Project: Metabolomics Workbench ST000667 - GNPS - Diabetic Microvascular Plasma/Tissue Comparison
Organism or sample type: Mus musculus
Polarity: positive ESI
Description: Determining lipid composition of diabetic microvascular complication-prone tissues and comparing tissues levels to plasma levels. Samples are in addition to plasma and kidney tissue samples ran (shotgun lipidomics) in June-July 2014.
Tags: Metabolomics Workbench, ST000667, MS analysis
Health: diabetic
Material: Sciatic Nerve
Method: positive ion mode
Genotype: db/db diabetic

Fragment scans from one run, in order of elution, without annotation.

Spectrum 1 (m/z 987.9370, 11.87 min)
strong (>30%): 905.7502 987.9291
medium (5-30%): 59.0630 688.6205
weak (<5%): 601.5249 602.5034 904.7031 919.6858

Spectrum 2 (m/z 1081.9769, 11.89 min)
strong (>30%): 1081.9740
medium (5-30%): 195.0379
weak (<5%): 59.0636 116.9625 253.0874 603.5500 671.6469 782.7043 784.7420 857.8666 894.7444 905.7307 996.8993 999.8266 1021.8601 1064.9138 1064.9459

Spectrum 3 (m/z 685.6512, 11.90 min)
strong (>30%): 685.6580
weak (<5%): 123.1172 430.0978 440.3734 534.2766 625.1909 649.1168 683.4652

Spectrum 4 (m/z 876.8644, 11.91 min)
strong (>30%): 577.5155 603.5311
medium (5-30%): 575.5001 576.5014 577.5865 579.5281 602.5193
weak (<5%): 578.5210 603.6016 605.5425 859.7618

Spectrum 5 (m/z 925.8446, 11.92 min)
strong (>30%): 925.8412
weak (<5%): 369.3514 599.5144 625.5138 626.5837 628.5324 651.6110 852.8397 865.5380 865.5603 908.7663

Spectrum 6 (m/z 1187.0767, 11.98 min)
strong (>30%): 1187.0802
medium (5-30%): 603.5306 605.5468 885.7849 887.8004 913.8169 1170.0552
weak (<5%): 575.4987 577.5155 601.5164 607.5594 629.5467 631.5650 633.5789 857.7508 859.7635 889.8158 1022.9091

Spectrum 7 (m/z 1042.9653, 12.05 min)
strong (>30%): 1042.9677
medium (5-30%): 575.5010 601.5138 743.6861 745.7014 769.7026
weak (<5%): 547.4721 603.5325 629.5489 657.5755 687.6257 715.6558 717.6758 741.6625 771.7176 797.7321 1021.9098 1025.9429

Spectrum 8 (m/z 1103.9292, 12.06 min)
strong (>30%): 909.9045 1021.9071 1103.9231
medium (5-30%): 909.7792

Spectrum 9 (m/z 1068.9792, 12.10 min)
strong (>30%): 1068.9825
medium (5-30%): 601.5144 769.7002 771.7173 1051.9564
weak (<5%): 573.4852 575.5032 795.7178 797.7330 1033.9481

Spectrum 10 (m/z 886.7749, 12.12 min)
strong (>30%): 886.7770
medium (5-30%): 587.5043 589.5133 601.5123 869.7484
weak (<5%): 59.0663 184.0742 411.0457 591.5430 599.4982 599.5281 603.5303 687.6177 701.6324 722.9485 826.4768 851.7395 869.3775

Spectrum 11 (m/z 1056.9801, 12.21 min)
strong (>30%): 1056.9790
medium (5-30%): 575.5006 757.7036 759.7167 783.7179
weak (<5%): 195.0368 561.4844 601.5184 603.5306 673.6063 685.6034 701.6307 755.6831 769.7086 785.7311 797.7392 811.7465 1021.9380 1039.9396 1039.9756

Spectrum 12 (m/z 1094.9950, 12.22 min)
strong (>30%): 1094.9949
medium (5-30%): 599.5015 797.7335 1077.9720
weak (<5%): 237.0829 263.2383 571.4669 601.5198 795.7164 799.7470 823.7261 823.7567 825.7561 900.7327 999.7559 999.7943 1009.9240 1029.8110 1029.8428 1059.9172 1091.5100

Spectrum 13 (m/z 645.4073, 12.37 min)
strong (>30%): 645.4066
medium (5-30%): 59.0623 450.9675
weak (<5%): 133.0825 195.0377 222.7872 222.8914 227.1710 238.9992 253.0828 259.0630 420.9416 450.9813 451.1009 451.3737 472.9622 475.1504 480.9531 504.9046 584.9791 585.0099 585.1669 585.2164 601.1895 601.2206 626.9808

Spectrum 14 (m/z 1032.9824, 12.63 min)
strong (>30%): 1032.9846
medium (5-30%): 577.5181 733.7020 759.7200
weak (<5%): 549.4888 563.4988 591.5220 605.5458 633.5907 664.4864 664.5210 689.6547 731.6867 745.6978 747.7106 761.7435 773.7389 787.7363 787.7627 838.8513 937.5809 955.5693 983.7863 997.8251 999.7712 999.8027 999.8291 1015.9537

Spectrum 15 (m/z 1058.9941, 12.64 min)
strong (>30%): 1058.9966
medium (5-30%): 603.5322 759.7181 761.7367 785.7358
weak (<5%): 549.4811 575.5004 577.5174 589.5142 757.7017 771.7158 773.7299 787.7524 813.7631 1041.9592

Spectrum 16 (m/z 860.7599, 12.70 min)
strong (>30%): 675.6247 860.7615
medium (5-30%): 561.4828 563.5026 575.4997 587.5001 601.5154
weak (<5%): 59.0630 195.0393 573.4902 577.5109 587.5295 589.5166 603.5279 675.5249 773.5077 775.5344 800.4768 843.7473

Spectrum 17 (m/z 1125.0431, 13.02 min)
strong (>30%): 1125.0433
medium (5-30%): 601.5138 825.7625 827.7801
weak (<5%): 489.4995 573.4810 603.5298 853.7889 1090.0171 1108.0142

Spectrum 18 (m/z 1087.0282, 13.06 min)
strong (>30%): 1087.0267
medium (5-30%): 577.5157 787.7496 813.7647
weak (<5%): 549.4883 563.5047 603.5305 605.5466 759.7144 773.7319 785.7355 799.7481 815.7769 1070.0126

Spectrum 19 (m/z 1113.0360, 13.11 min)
strong (>30%): 1113.0463
medium (5-30%): 603.5330 813.7652
weak (<5%): 575.4999 589.5158 811.7496 815.7830 825.7580 827.7753 839.7812 841.7972 1096.0240

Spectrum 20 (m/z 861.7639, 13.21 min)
strong (>30%): 861.7649
medium (5-30%): 564.5127 588.5106 676.6260
weak (<5%): 59.0634 561.4828 562.4916 563.4993 575.4911 576.4908 576.5035 576.5240 587.5016 590.5162 602.5163 604.5323 675.6219 801.4739

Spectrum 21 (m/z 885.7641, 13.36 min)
strong (>30%): 885.7725
weak (<5%): 59.0639 217.0163 587.5140 588.4910 691.5270 745.7232 798.5240 823.5135 825.5388 825.5591 827.5757

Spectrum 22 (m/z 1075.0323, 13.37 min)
strong (>30%): 1075.0280
medium (5-30%): 577.5172 605.5463 773.7325 775.7488 801.7659 880.7372
weak (<5%): 217.0210 879.7323 997.7754 1027.8418

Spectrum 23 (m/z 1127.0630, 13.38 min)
strong (>30%): 1127.0596
medium (5-30%): 603.5307 827.7795
weak (<5%): 575.4985 825.7662 829.7972 853.7944 855.8109 1110.0353

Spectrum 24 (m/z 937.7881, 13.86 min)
strong (>30%): 855.7324 937.7947
medium (5-30%): 603.5233 877.6173 879.7291
weak (<5%): 59.0626 603.5468 605.5544 743.4467 761.7110 877.4262 902.7394

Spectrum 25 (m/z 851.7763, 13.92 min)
strong (>30%): 578.5197 851.7830
medium (5-30%): 551.4991 552.5051 577.5159 816.6595
weak (<5%): 549.4863 550.4888 580.5242 791.4630 800.6276 818.6404

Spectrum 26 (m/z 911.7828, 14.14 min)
strong (>30%): 911.7862
weak (<5%): 59.0637 818.5132 824.5381 829.7220 850.5334 851.4598 851.5421

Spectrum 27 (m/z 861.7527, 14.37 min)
strong (>30%): 676.6280
medium (5-30%): 59.0633 562.4855 563.4912 564.4980 576.5090 588.5135 590.5118 602.5300 675.6307
weak (<5%): 561.5080 774.5072

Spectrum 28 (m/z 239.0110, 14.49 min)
strong (>30%): 116.9683 117.9723 163.0774 180.9791 197.0416
medium (5-30%): 59.0651 62.9845 77.0400 80.9489 105.0344 122.9823 136.9821 152.8896 157.0801 195.0339 196.0408 196.9486 198.9908
weak (<5%): 59.0512 88.9374 98.9767 100.9712 114.9532 118.9736 119.0864 134.9790 138.9882 144.9653 221.0521

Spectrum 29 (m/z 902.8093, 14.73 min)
strong (>30%): 603.5272 902.8100
medium (5-30%): 601.5143 605.5467
weak (<5%): 602.5187 604.5309 885.7791

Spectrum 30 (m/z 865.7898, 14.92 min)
strong (>30%): 805.5902 865.7881
medium (5-30%): 59.0630 783.5656 787.5881
weak (<5%): 578.5228 680.5438 680.5747 787.5629

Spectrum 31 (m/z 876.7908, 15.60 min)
strong (>30%): 577.5168 603.5315 876.7916
medium (5-30%): 575.5042 579.5300
weak (<5%): 576.5010 578.5167 601.5148 602.5252 605.5485 691.6517 859.7611

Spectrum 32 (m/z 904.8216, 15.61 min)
strong (>30%): 605.5468 904.8230
medium (5-30%): 603.5297 604.5386 607.5504 631.5634
weak (<5%): 265.2512 577.5214 602.5166 627.5641 817.5632 846.6708 887.8015

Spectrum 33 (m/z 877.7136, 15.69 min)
strong (>30%): 578.5198 877.7205
medium (5-30%): 577.5161 603.5305 604.5353
weak (<5%): 575.5036 576.5029 579.5297 580.5335 597.4884 606.5447 621.4837 860.7786 874.8915

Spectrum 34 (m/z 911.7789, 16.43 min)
strong (>30%): 911.7859
weak (<5%): 59.0626 818.5060 829.7185 832.5483 850.5262 851.4722 851.5408 864.5790

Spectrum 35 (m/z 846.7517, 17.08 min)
strong (>30%): 661.6071 846.7427
medium (5-30%): 547.4575 549.4706 573.4882 575.5068 577.5283 577.5656 601.5143 829.7518
weak (<5%): 128.9546 184.0696 547.4994 549.4984 575.4850 661.5635 788.6367

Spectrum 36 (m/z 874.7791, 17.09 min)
strong (>30%): 874.7784
medium (5-30%): 575.4969 577.5131 601.5150 603.5349 689.6364
weak (<5%): 313.2739 339.2906 576.4997 816.6299 857.7490

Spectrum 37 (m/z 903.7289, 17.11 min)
strong (>30%): 903.7413
medium (5-30%): 601.5054 601.5265 602.5118 603.5402 604.5300
weak (<5%): 411.0547 602.5309 603.5092 605.5599 606.5397 606.5676

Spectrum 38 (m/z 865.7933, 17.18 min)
strong (>30%): 865.7916
medium (5-30%): 59.0639 805.5952
weak (<5%): 566.5182 592.5341 680.5703 783.5504 787.5862 805.5433

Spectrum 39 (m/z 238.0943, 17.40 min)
strong (>30%): 116.9683 117.9721 195.0363 196.0398
medium (5-30%): 88.9380 134.9792
weak (<5%): 114.9534 135.9823 152.9892 221.1488

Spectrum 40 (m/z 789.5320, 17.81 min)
strong (>30%): 604.5351
medium (5-30%): 184.0723 603.5329

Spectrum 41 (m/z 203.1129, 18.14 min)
strong (>30%): 82.9993 101.0092 143.0565
medium (5-30%): 119.0199 143.0195 161.0270 161.0655 161.9689 186.1181 203.1114
weak (<5%): 59.0649 83.0466 101.9697 111.0043 125.0260 142.9409 143.0362 149.0945 159.0891 161.9891 168.1087 173.1039

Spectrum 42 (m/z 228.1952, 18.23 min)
strong (>30%): 95.0867 175.1492 193.1586 211.1670 228.1940
medium (5-30%): 55.0581 67.0555 69.0700 79.0560 81.0721 83.0879 93.0705 97.1016 105.0346 109.1013 119.0859 133.1014 147.1178 149.0583 151.1505
weak (<5%): 91.0562 97.0660 105.0683 111.0789 121.0969 123.0789 123.1173 131.0794 137.0956 149.1285 151.1124 170.0950 193.1196 198.1302 210.1818 211.1090
